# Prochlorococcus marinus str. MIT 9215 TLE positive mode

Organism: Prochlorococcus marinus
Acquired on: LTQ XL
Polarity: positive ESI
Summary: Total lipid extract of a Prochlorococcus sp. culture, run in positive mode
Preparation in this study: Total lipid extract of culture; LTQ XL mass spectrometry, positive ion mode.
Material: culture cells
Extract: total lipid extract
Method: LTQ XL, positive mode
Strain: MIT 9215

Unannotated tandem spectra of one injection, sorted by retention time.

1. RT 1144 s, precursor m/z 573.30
strong (>30%): 291.1675 447.2787
medium (5-30%): 485.3775 335.2283 529.2252 359.2162 255.1568 177.0646 235.1398 317.2597 221.1227 323.0657 279.1788 379.0884 253.0316 403.2259 175.0859
weak (<5%): 273.2517 265.1744 193.1395 271.1268 289.2438 191.1148 309.1412 209.1052 299.1456 165.0121 343.2853 261.2182 315.1376

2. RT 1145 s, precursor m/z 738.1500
strong (>30%): 549.5811 548.5316 719.9974
medium (5-30%): 721.0689 547.5031 718.9091 291.3497
weak (<5%): 729.8392

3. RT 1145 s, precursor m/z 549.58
strong (>30%): 237.2462 219.1906 238.9987
medium (5-30%): 238.2448 173.1171 153.1631 474.5206
weak (<5%): 165.1471 164.0635

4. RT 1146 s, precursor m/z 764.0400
strong (>30%): 547.5352 745.3856 509.2617 435.2468 549.5396 548.6467 746.2368 744.5986 663.3166 574.4930 691.4988
medium (5-30%): 487.3126 506.2446 689.4026 601.5373 704.5960 609.3919 573.3959 577.8405 510.4030 690.4391 747.2658 728.6517 602.3748 625.5744 591.5214 730.8889 664.4944 703.3882 699.2479 749.4881 437.1325 607.2322 661.4896 705.6423 491.3732

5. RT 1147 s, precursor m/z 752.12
strong (>30%): 733.5806 547.5453 732.6666 469.3743 663.5746 497.3224 486.3046 690.3957 707.3655 719.4643 704.5767 692.4341 709.3516 483.4501 744.2190 708.3533 718.4756 672.6195
medium (5-30%): 691.1877 750.5433 494.5728 720.9398 487.4072 611.3565 523.5367 578.1821 654.3113 653.4357 437.1678 538.5918 635.9802 470.5269 581.2531 524.3618 284.2285 703.2452

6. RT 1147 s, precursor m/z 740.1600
strong (>30%): 550.4909 549.5024 721.9107
medium (5-30%): 721.0108

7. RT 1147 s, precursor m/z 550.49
strong (>30%): 238.2117 240.1541 219.1591 239.2085
medium (5-30%): 313.3030 293.0733 177.1246 165.1998 181.0414 494.3918 150.0350 209.0023 475.5288 220.2452 262.8358 367.4069 231.2853 294.2479 167.1220 473.5580 255.0564 363.4360 244.0790 366.6983
weak (<5%): 297.3544

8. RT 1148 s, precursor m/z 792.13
strong (>30%): 745.5041 773.5944 575.5714 537.0960 774.5012
medium (5-30%): 731.4692 744.6694 509.3253 535.3043 627.4801 717.4882 732.4091 760.1948 772.7413 747.4639 746.4411 493.3975 637.3569 549.4496 775.5440 551.5100 762.2871 521.2944 547.4641 743.2949 577.6113 515.4725 519.2843 673.3676 603.5615 617.7188 749.4221 435.3674 734.4927 718.5698 703.1382

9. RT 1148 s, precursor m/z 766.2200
strong (>30%): 576.5367 575.5558 748.0510 747.0004 549.4974 547.5366
medium (5-30%): 548.5289 577.4905 511.3644
weak (<5%): 730.3825 509.3356 691.5518 745.9211 550.4774 749.0538 729.4270 510.2950 493.5323

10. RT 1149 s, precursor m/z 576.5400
strong (>30%): 265.2409 237.2334 501.5209 266.1912 219.1770
medium (5-30%): 177.1079 163.1743 322.3095 205.2401 220.0217 520.6880 251.0871 238.2363 502.5970 294.3374 300.3117 303.3300 287.1770 558.8304 167.0693 473.4374 327.2043 519.7173 163.9002 483.8095 484.5532 393.9295
weak (<5%): 174.9155 248.2726 216.2015

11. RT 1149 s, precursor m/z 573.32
strong (>30%): 291.2931 447.2960
medium (5-30%): 529.3954 335.2956 485.3129 255.1946 247.2175 177.0803 235.1331 359.2813 323.1586 279.1609 317.1883 403.1748 273.2450
weak (<5%): 165.1184 221.1852 175.1395 209.0487 193.1380 253.0559 265.1828 343.3526 441.4134 217.1781 289.2124 309.2137 379.0602 190.9177 554.8278 315.2315 173.1852 211.2256 261.2741 271.2178

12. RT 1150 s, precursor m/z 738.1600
strong (>30%): 548.5275 719.9576 547.6634
medium (5-30%): 719.0073
weak (<5%): 718.3054 549.5741 702.2939
